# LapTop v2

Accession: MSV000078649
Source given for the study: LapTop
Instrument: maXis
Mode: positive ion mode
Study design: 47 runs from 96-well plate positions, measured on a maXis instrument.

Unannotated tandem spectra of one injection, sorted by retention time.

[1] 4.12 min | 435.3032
mass/charge	height
117.0732	293
137.0609	367
159.1186	279
207.0952	297
233.1122	469
245.1359	269
251.1243	511
279.1530	441
321.1633	302
335.1794	999
336.1949	427
377.1838	348
378.2387	307
417.2608	409
419.2552	432
419.2825	321
433.2242	413
433.2504	766

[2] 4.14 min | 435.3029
mass/charge	height
96.8895	529
106.0700	538
174.0681	598
177.0851	581
181.0490	802
191.1019	538
208.7755	606
231.0474	598
251.1279	828
336.1821	666
337.2271	555
347.2206	845
373.1949	521
377.1917	811
417.2627	999
418.2549	700
433.2284	606
433.2576	922

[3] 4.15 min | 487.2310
mass/charge	height
107.0484	404
131.0497	150
133.0625	159
145.0663	191
145.0962	172
146.0350	413
153.0581	229
177.0556	459
178.0613	713
191.0670	341
191.1074	170
193.0844	157
199.0736	204
205.0875	154
245.0763	154
251.0721	163
325.1415	999
326.1491	280

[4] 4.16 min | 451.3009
mass/charge	height
107.0656	259
151.0701	386
167.0642	333
251.1264	596
261.1078	280
291.1588	662
293.1744	341
309.1677	518
310.1662	275
335.1834	999
336.1859	539
367.6874	259
375.2155	427
377.1950	284
391.2165	333
393.2248	629
433.2583	723
449.2467	769

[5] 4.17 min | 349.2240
mass/charge	height
116.0640	645
123.0779	657
127.0498	695
131.0873	620
137.1012	620
146.0751	670
149.0900	620
158.0942	657
159.0861	695
159.1235	657
160.0681	657
179.1152	683
197.0160	759
260.0676	683
271.1311	657
272.1012	620
347.1839	999
347.2366	632

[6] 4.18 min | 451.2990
mass/charge	height
74.0298	314
111.0799	408
131.0936	277
133.0957	319
176.0756	380
209.0777	394
235.0880	347
251.1235	999
251.2132	375
261.1138	333
309.1674	938
317.1735	309
335.1884	558
391.1953	281
433.2542	957
434.2648	441
449.2462	807
449.2936	474

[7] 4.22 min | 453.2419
mass/charge	height
147.1249	164
148.9249	178
167.0718	214
174.0786	169
191.0634	155
209.0790	297
229.1169	158
251.1239	222
261.1115	216
267.1414	161
293.1352	158
363.2016	169
405.2481	161
433.2482	383
433.2552	211
450.2993	186
451.1894	189
451.2639	999

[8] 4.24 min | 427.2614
mass/charge	height
105.0668	519
119.0524	646
123.0804	823
147.1153	705
160.9853	578
167.0694	519
175.0561	607
177.0560	587
181.1293	519
192.0654	568
209.0803	587
211.0935	970
217.1385	656
239.1188	999
259.0939	548
264.0692	519
267.1240	784
390.0418	539

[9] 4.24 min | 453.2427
mass/charge	height
75.0669	186
102.0577	173
128.0538	170
144.0403	176
147.1192	173
171.0745	202
184.1132	173
209.0784	173
235.0902	253
261.1130	448
287.1469	176
329.1511	218
335.1573	195
363.2094	253
433.2563	307
435.2529	269
450.2906	234
451.2654	999

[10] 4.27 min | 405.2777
mass/charge	height
91.0532	127
97.1026	136
107.0856	297
111.0798	122
123.0789	101
125.0978	345
145.1053	138
153.0923	273
171.1017	999
179.0050	115
189.1125	205
217.1418	523
227.1272	730
245.1392	598
247.1337	146
293.2121	135
369.2245	205
387.2343	125

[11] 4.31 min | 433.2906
mass/charge	height
95.0505	409
121.9841	370
133.0430	383
147.0729	383
148.0501	513
151.0754	428
165.0525	616
181.0497	999
189.1140	370
208.0705	616
217.0885	409
218.0535	383
231.1411	428
291.1924	558
293.1372	545
333.1686	863
377.2325	934
415.2083	532

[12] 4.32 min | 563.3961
mass/charge	height
109.1019	335
123.0413	320
149.0956	470
153.0666	350
161.0571	355
218.0790	420
237.0832	305
279.1030	440
279.1530	325
293.1747	370
329.1400	335
336.1105	305
337.1576	310
381.1722	320
447.2726	395
465.2717	520
505.2938	480
561.3417	999

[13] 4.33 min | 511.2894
mass/charge	height
105.0820	426
130.8730	333
143.0815	366
147.0816	382
177.0561	306
190.1219	317
207.0650	306
259.0747	344
261.1036	612
267.1231	442
293.1729	349
393.2374	311
451.2622	344
490.2909	311
508.2905	355
509.2304	999
509.2704	338
509.2980	453

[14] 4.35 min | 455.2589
mass/charge	height
95.8919	99
116.8409	95
125.0965	231
131.0824	95
147.0430	99
171.0998	212
211.0950	999
212.0987	120
245.1388	336
246.1475	115
261.1153	131
267.1208	948
268.1235	256
269.1290	96
285.1313	247
291.7276	89
399.1925	98
409.2293	93

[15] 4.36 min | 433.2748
mass/charge	height
93.0684	77
97.1008	220
107.0858	152
108.0906	83
125.0961	322
126.0995	111
148.0551	78
153.0921	126
171.1013	959
172.1040	94
189.1131	78
227.1276	999
228.1326	193
245.1392	841
246.1427	144
397.2248	252
415.2380	128
431.2682	82

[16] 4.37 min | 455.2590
mass/charge	height
46.9840	210
97.0998	367
107.0834	274
123.0784	284
142.0867	357
143.1055	271
171.1042	321
179.0846	287
189.1115	284
211.0943	986
212.0959	237
223.0665	227
224.0793	207
245.1372	297
267.1201	999
281.1335	220
407.3769	214
452.2456	207

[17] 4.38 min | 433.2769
mass/charge	height
97.1015	223
107.0865	369
125.0978	450
133.1027	159
153.0930	279
171.1042	735
189.1196	324
205.1208	201
227.1296	999
241.1393	163
245.1378	774
334.1632	180
397.2217	221
417.2095	186
417.2621	156
431.1970	261
431.2319	165
431.2602	182

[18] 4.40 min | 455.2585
mass/charge	height
103.9102	397
107.0512	410
109.0617	404
119.0914	390
154.1191	390
159.1161	595
161.0963	748
194.0686	410
194.1046	377
205.7809	437
209.1004	384
211.0925	589
239.1277	536
243.0111	523
247.1310	384
267.1164	999
339.1435	542
453.2173	549

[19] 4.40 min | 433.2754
mass/charge	height
97.1009	84
107.0855	178
109.0997	45
111.0807	42
125.0957	264
153.0921	56
171.1013	406
172.1031	54
189.1117	43
227.1283	999
228.1320	152
245.1391	358
246.1418	95
397.2215	58
398.2264	61
415.2338	128
416.2317	35
431.2635	33

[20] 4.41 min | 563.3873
mass/charge	height
135.1200	224
161.1392	235
227.1308	242
235.1267	227
247.0724	320
268.1273	355
271.1837	270
349.1960	242
351.1703	260
351.2106	306
377.2280	224
447.2706	245
449.2802	729
465.2673	309
543.3096	238
545.3459	313
561.3458	999
561.4039	327

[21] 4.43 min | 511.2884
mass/charge	height
107.0866	393
113.0642	323
127.0386	270
209.0628	265
211.1006	433
212.0964	256
239.1270	270
240.0564	278
249.1027	252
267.1211	999
276.1905	274
284.2157	256
301.1803	354
323.1518	318
351.2125	287
435.2888	420
509.2773	300
509.3186	305

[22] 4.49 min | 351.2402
mass/charge	height
121.0482	601
121.0639	999
121.1073	444
124.0685	508
134.0128	435
161.1367	666
163.0710	471
179.0914	462
195.0783	444
209.0372	444
240.9756	564
241.0837	453
255.1019	471
260.1352	675
286.1167	500
295.2432	481
348.1713	444
349.1976	971

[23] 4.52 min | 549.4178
mass/charge	height
121.0656	310
137.0564	229
167.0658	278
187.1122	359
193.1179	383
223.1217	218
233.1095	285
265.1314	359
279.1532	288
335.1848	457
336.1762	229
349.2005	464
377.1888	281
407.2059	246
435.2344	225
476.2627	229
491.3003	225
547.3560	999

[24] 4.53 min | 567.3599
mass/charge	height
167.0682	79
211.1498	77
227.1188	74
249.1145	72
251.1232	172
253.1364	80
267.1559	87
293.1419	116
327.2237	63
349.1581	100
352.2054	76
387.2200	62
449.2788	110
450.2869	72
551.3138	75
564.3508	291
565.2894	182
565.3665	999

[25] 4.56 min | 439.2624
mass/charge	height
105.0712	280
119.0849	287
123.1201	173
127.1194	173
145.1006	176
163.1173	349
189.1156	190
231.0627	176
232.1400	187
251.1264	235
259.1195	176
267.0668	187
305.1923	270
355.1187	180
393.1861	187
436.2715	999
437.2603	373
439.2676	221

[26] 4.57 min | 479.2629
mass/charge	height
109.0654	652
137.0603	504
147.1178	573
148.0357	469
151.0770	721
171.0875	573
173.1302	556
177.0852	487
210.0936	538
245.1392	790
253.1558	469
260.1191	538
263.1362	469
277.1451	660
283.1543	504
338.0970	495
407.2164	521
477.2799	999

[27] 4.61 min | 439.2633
mass/charge	height
104.9832	304
111.0443	329
122.0390	323
157.0234	372
163.1150	329
177.1248	366
192.1424	521
207.1008	329
250.1616	310
268.1279	347
279.1263	329
289.1564	323
308.2197	335
436.2722	999
436.3174	379
437.2144	453
437.2651	900
439.2696	571

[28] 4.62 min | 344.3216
mass/charge	height
68.8900	111
80.0148	127
103.9142	106
105.0349	219
123.0803	151
132.1499	139
147.1128	148
153.0814	120
159.1065	106
167.0939	122
181.0446	122
214.0347	122
240.2321	999
241.2370	368
242.2458	115
245.1141	113
263.0038	120
307.1698	106

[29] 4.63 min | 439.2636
mass/charge	height
109.1019	367
123.0803	325
123.9179	266
136.9429	228
165.0245	282
171.0874	228
173.1380	249
190.1135	223
203.0713	215
211.0990	312
233.0740	219
251.1287	704
267.1194	451
299.0961	215
436.2792	999
437.2238	232
437.2806	468
437.4275	316

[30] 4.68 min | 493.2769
mass/charge	height
93.0795	234
98.9696	211
107.0893	289
125.0962	230
135.0808	340
150.8508	226
189.0978	230
245.1350	230
249.1082	999
250.1144	289
279.1431	234
283.1643	386
305.1365	851
306.1412	273
391.2111	215
433.2637	277
490.3044	289
491.2501	297

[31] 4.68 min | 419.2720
mass/charge	height
91.0615	465
107.0471	432
117.0710	500
159.1220	491
161.0938	500
169.1165	482
171.1056	677
209.0481	423
213.0904	821
227.1247	999
229.1450	813
233.1092	795
262.0116	491
319.1452	525
320.1579	423
345.1538	500
361.2301	601
417.2622	939

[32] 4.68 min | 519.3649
mass/charge	height
103.0545	265
119.0869	338
191.1083	411
251.1272	301
264.0563	269
267.1527	274
335.1918	329
335.2232	338
373.2166	411
376.2708	301
403.2001	470
419.2413	634
419.2720	342
420.2457	274
461.2447	283
499.2970	379
503.3245	456
517.3063	999

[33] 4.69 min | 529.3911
mass/charge	height
95.0855	488
121.0985	713
123.0804	999
125.0806	413
125.1029	443
131.0860	713
150.1555	435
196.1144	458
214.0610	413
223.1337	533
227.1333	435
301.1806	420
326.1455	435
345.2175	413
377.1855	593
471.1835	428
489.2831	420
527.3262	999

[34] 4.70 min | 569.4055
mass/charge	height
135.0780	523
149.0546	534
151.1100	442
166.1016	356
177.0544	695
178.0629	425
207.0894	471
223.1335	356
234.1377	408
244.1344	459
289.1754	437
335.1854	414
372.1429	482
477.2307	390
505.2861	373
529.2365	362
566.3785	999
567.3026	661

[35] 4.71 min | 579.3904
mass/charge	height
149.0907	394
193.1277	504
209.1135	318
247.1294	371
249.1508	548
277.1751	345
291.2147	336
293.1688	318
321.1685	447
361.1876	340
363.2144	354
364.2172	539
373.2255	376
463.2643	694
477.2879	323
522.3076	331
543.3602	336
577.3320	999

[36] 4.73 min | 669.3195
mass/charge	height
105.0362	464
109.0666	842
119.0849	471
141.0693	835
167.0865	878
184.0699	806
245.1716	485
252.1565	478
335.1843	542
351.2166	500
353.2020	685
364.1953	464
369.1671	485
471.2505	456
489.2099	599
609.2463	628
610.2609	956
667.3622	999

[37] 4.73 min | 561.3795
mass/charge	height
125.0973	451
153.0925	485
157.0622	582
171.1096	479
193.1197	474
246.1364	434
277.1730	554
335.1716	502
337.1971	850
339.1250	422
349.2054	525
403.2342	594
445.2530	445
447.2724	810
465.2715	428
489.2863	497
505.3132	531
559.3219	999

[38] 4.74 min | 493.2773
mass/charge	height
72.9576	595
123.0473	626
124.0088	646
139.0337	585
145.1027	989
177.0905	595
205.1159	606
247.0734	606
249.1049	747
249.1349	888
261.1156	858
268.2120	696
305.1325	888
308.1816	575
323.1592	999
367.1997	585
491.2574	676
491.2997	696

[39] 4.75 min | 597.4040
mass/charge	height
136.1182	386
163.1127	475
171.1009	629
193.1178	370
235.1310	563
245.1311	469
261.1114	453
335.2232	364
337.2049	409
339.1778	403
353.2291	447
379.2061	790
381.2206	414
409.2568	999
410.2572	419
497.2726	409
561.3514	370
595.3374	530

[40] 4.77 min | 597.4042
mass/charge	height
107.0846	514
109.1045	490
165.0902	818
177.1806	299
195.1127	309
217.1648	597
227.1232	343
245.1435	313
267.1201	431
287.1958	309
353.2275	999
359.1806	309
361.1984	431
379.2115	367
409.2633	754
439.2337	353
595.3063	803
595.3475	852

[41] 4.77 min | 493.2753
mass/charge	height
95.0524	284
128.0740	279
131.0914	326
149.0946	352
157.1082	273
191.1047	373
191.1817	315
209.1693	294
212.1392	284
215.0629	294
223.1730	284
251.1364	279
307.1510	342
325.0187	305
419.2978	294
435.7448	284
491.2591	568
491.2936	999

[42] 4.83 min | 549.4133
mass/charge	height
95.0874	83
160.0808	99
193.1198	97
223.1485	86
231.1352	85
267.1590	104
283.0974	91
293.1320	96
294.2020	117
333.1818	99
335.1817	110
349.1954	88
449.2790	91
459.3248	86
547.2437	157
547.2822	256
547.3604	999
547.4406	205

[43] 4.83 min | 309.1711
mass/charge	height
103.0544	235
107.0478	266
115.0533	722
116.0620	292
118.0434	304
119.0485	534
128.0621	382
129.0689	251
147.0434	999
157.0636	228
162.0672	351
165.0686	370
169.0638	322
178.0773	732
179.0860	422
191.0832	242
207.0805	427
235.0746	562

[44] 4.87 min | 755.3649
mass/charge	height
117.0680	565
167.1072	368
169.0947	381
211.1517	622
227.1275	583
253.1598	460
254.1587	385
263.1639	430
395.1826	381
455.2124	408
515.2256	552
575.2449	385
635.2652	999
636.2622	412
695.2864	811
696.2820	736
697.2864	425
753.4296	530

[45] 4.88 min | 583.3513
mass/charge	height
149.0943	420
153.0870	614
197.0816	318
211.0931	455
227.1262	310
261.1494	296
277.1742	380
373.2372	358
393.1821	385
395.2050	650
396.2046	548
401.2168	367
409.2148	791
410.2181	354
423.1965	557
437.2137	495
580.3581	314
581.3256	999

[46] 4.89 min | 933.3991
mass/charge	height
129.0692	472
137.0586	897
149.0920	480
165.2137	511
169.0762	692
189.1111	622
215.1155	488
261.1539	999
303.6947	558
304.2945	480
365.1864	653
407.1389	551
435.2775	590
475.2495	511
561.3416	519
567.3386	551
739.2847	566
931.3734	574

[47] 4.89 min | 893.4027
mass/charge	height
137.0611	200
145.0282	414
163.0745	152
175.0713	105
177.0544	999
178.0563	104
189.1306	111
201.0520	241
203.1053	114
205.0557	146
295.1271	120
297.1173	146
316.2861	106
323.1359	131
329.2075	106
351.1581	106
355.1154	104
356.1173	138

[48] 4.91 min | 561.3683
mass/charge	height
125.0972	457
135.0789	428
139.0745	393
171.1054	627
213.1060	462
227.1306	577
231.1154	403
265.1396	517
291.1636	482
293.2074	408
307.1882	428
355.2062	542
401.2199	398
446.2599	403
447.2654	547
505.3114	512
558.3247	472
559.3201	999

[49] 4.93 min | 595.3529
mass/charge	height
107.0838	334
135.1176	365
153.0908	270
167.1052	365
193.1171	304
209.0859	312
219.1049	331
249.1433	368
291.1552	300
293.1772	296
333.2042	262
351.1903	327
378.1793	323
393.2160	266
409.2122	999
531.3428	331
592.3480	293
593.3422	433

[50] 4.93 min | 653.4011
mass/charge	height
131.0853	334
171.1005	400
183.1214	245
184.0740	338
191.0998	284
211.1098	307
211.1439	323
227.1312	327
245.1383	435
315.1371	253
335.1893	563
407.2400	412
437.2097	315
593.3314	276
633.3561	249
650.4195	257
651.2748	253
651.3683	999

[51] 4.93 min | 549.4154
mass/charge	height
147.0814	106
159.1134	111
171.1003	151
191.0990	127
192.1451	155
217.1430	133
227.1301	101
249.1479	198
273.0269	93
275.1174	90
359.2446	125
363.2085	107
387.2372	148
388.2460	154
431.2749	130
460.2937	107
489.3137	113
547.3553	999

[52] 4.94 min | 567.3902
mass/charge	height
65.8962	224
89.0527	246
107.0915	239
131.0880	227
151.1120	280
163.1140	324
195.0930	320
239.1452	242
245.1327	294
306.1563	235
325.1531	317
349.1932	481
381.2255	339
409.2219	593
453.2317	283
547.3663	310
564.3662	597
565.3665	999

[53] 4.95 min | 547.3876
mass/charge	height
97.0985	217
107.0858	376
119.0839	219
125.0976	268
153.0921	219
171.0993	525
227.1271	279
249.1499	368
251.1221	295
267.1575	338
277.1332	211
291.1944	276
305.1720	322
307.1504	203
377.2536	227
387.2422	295
429.2459	247
545.3439	999

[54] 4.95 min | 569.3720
mass/charge	height
119.0829	309
147.0807	264
155.1056	294
163.1065	222
171.1040	351
199.1318	328
227.1227	377
241.1133	287
249.1496	234
263.1641	354
277.1454	219
367.1880	219
381.2288	539
385.0972	298
409.2191	422
566.2810	328
566.3322	302
567.3456	999

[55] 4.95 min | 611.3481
mass/charge	height
131.0838	210
131.1301	189
153.0903	276
171.1002	444
183.1134	195
195.1031	207
211.0938	750
213.1113	348
227.1300	282
275.2033	219
367.2109	198
423.2005	999
424.2003	573
437.2145	549
438.2212	234
512.2385	210
608.3779	300
609.3235	498

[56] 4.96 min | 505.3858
mass/charge	height
119.0820	304
145.1085	164
191.1102	219
197.1026	178
227.0598	263
247.1412	169
267.1089	219
267.1635	257
279.0898	161
353.2581	169
450.2425	248
459.3260	164
487.3026	225
487.3444	207
502.0819	172
503.2437	193
503.2953	739
503.3323	999

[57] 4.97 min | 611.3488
mass/charge	height
121.0641	202
125.0979	218
133.1049	135
151.1104	138
167.0764	126
179.0657	141
189.1111	136
197.0768	178
211.0963	437
213.1143	144
223.0919	130
225.1103	187
227.1276	229
393.2292	181
423.2008	999
424.1980	256
437.2179	685
609.3394	347

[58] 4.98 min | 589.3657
mass/charge	height
93.0684	161
125.0959	326
153.0918	192
157.0844	172
171.1033	369
189.1125	213
213.1138	463
227.1288	999
228.1320	159
245.1381	169
379.2120	219
383.2041	376
397.2210	335
401.2169	477
415.2309	233
571.3173	149
587.3987	150
589.3738	230

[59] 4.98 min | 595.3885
mass/charge	height
113.0651	369
117.0695	338
139.1110	343
218.1035	354
233.1256	359
267.1559	447
277.2160	401
283.1575	505
335.2170	349
349.1960	333
351.2122	323
353.2263	349
379.2049	573
388.2607	328
407.2408	567
519.3289	411
592.3443	406
593.3315	999

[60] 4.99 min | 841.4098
mass/charge	height
119.0835	323
133.0637	303
141.0692	332
143.0821	464
153.0901	398
165.0858	357
167.0684	311
171.1082	382
339.1906	502
363.1827	340
375.2132	352
481.2119	357
487.3493	303
541.2437	357
661.2941	506
721.2978	999
781.3193	854
839.4120	386
